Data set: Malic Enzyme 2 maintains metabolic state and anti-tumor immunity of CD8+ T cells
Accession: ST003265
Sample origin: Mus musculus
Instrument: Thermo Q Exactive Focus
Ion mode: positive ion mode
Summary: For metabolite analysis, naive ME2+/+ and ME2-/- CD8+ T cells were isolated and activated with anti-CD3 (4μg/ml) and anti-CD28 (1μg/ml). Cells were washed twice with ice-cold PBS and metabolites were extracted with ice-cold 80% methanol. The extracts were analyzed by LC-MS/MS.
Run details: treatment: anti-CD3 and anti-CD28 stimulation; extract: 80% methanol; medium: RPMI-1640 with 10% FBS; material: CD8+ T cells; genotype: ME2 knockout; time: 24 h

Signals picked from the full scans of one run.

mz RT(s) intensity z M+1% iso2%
217.107 1431 4.9e5 - - -
217.107 1434 4.0e5 - - -
217.107 1441 4.3e5 - - -
119.086 1444 2.2e6 - - -
462.147 1448 5.1e5 - - -
73.076 1448 2.4e5 - - -
98.071 1449 5.7e5 - - -
217.107 1451 4.4e5 - - -
195.065 1452 4.5e5 - - -
223.064 1454 1.2e5 - - -
119.086 1455 2.0e6 - - -
161.029 1455 1.3e5 - - -
217.107 1458 4.4e5 - - -
304.248 1463 3.9e5 - - -
287.222 1464 3.7e5 - - -
119.086 1465 2.1e6 - - -
217.107 1468 4.7e5 - - -
167.107 1468 1.3e5 - - -
98.071 1471 6.5e5 - - -
73.076 1472 2.4e5 - - -
111.117 1473 3.8e5 - - -
217.107 1476 4.6e5 - - -
161.060 1481 2.3e5 - - -
183.102 1481 1.4e5 - - -
217.107 1482 4.5e5 - - -
242.973 1482 1.5e5 - - -
136.084 1485 3.0e5 - - -
359.026 1489 1.9e5 - - -
316.979 1490 3.8e5 - - -
88.022 1490 1.6e5 - - -
73.076 1491 2.8e5 - - -
289.199 1491 1.3e5 - - -
146.118 1491 1.2e5 - - -
217.107 1493 4.4e5 - - -
240.005 1493 1.9e5 - - -
240.998 1495 3.6e5 - - -
281.048 1496 1.8e6 1 6 -
240.001 1496 5.5e5 - - -
120.089 1496 2.5e5 - - -
164.995 1497 2.0e5 - - -
176.998 1497 1.7e5 - - -
159.113 1497 1.3e5 - - -
177.055 1498 2.4e5 - - -
223.097 1498 1.5e5 - - -
99.044 1498 1.3e5 - - -
151.097 1499 4.8e5 - - -
107.967 1499 2.3e5 - - -
95.086 1499 1.7e5 - - -
429.089 1499 1.2e5 - - -
119.086 1500 2.3e6 - - -
288.196 1500 6.5e5 - - -
143.014 1500 5.0e5 - - -
91.054 1500 4.7e5 - - -
217.107 1500 4.6e5 - - -
162.024 1500 4.2e5 - - -
79.021 1500 3.4e5 - - -
101.060 1500 2.6e5 - - -
107.070 1500 2.4e5 - - -
102.055 1500 1.8e5 - - -
155.107 1500 1.4e5 - - -
73.028 1500 1.3e5 - - -
97.040 1500 1.3e5 - - -
214.090 1501 1.6e6 - - -
74.060 1501 7.3e5 - - -
75.055 1501 4.3e5 - - -
87.092 1501 3.0e5 - - -
72.068 1501 2.3e5 - - -
156.077 1501 1.7e5 - - -
76.039 1501 1.3e5 - - -
208.991 1502 7.8e5 - - -
85.076 1502 5.9e5 - - -
86.060 1502 5.2e5 - - -
318.939 1502 3.8e5 - - -
101.071 1502 3.7e5 - - -
95.049 1502 2.0e5 - - -
283.008 1502 1.5e5 - - -
284.055 1502 1.4e5 - - -
317.942 1502 1.1e5 - - -
166.086 1502 5.0e5 - - -
274.051 1502 4.6e5 - - -
73.076 1502 3.7e5 - - -
119.082 1502 3.1e5 - - -
120.081 1502 2.9e5 - - -
103.087 1502 1.8e5 - - -
81.070 1502 1.4e5 - - -
240.961 1502 1.3e5 - - -
312.987 1502 1.3e5 - - -
302.982 1502 1.3e5 - - -
98.071 1503 1.5e6 - - -
120.011 1503 1.0e6 - - -
132.102 1503 8.4e5 - - -
96.995 1503 6.0e5 - - -
86.096 1503 5.4e5 - - -
102.091 1503 5.4e5 - - -
199.169 1503 5.0e5 - - -
313.983 1503 4.9e5 - - -
121.031 1503 4.6e5 - - -
168.998 1503 2.9e5 - - -
158.027 1503 2.0e5 - - -
396.916 1503 2.0e5 - - -
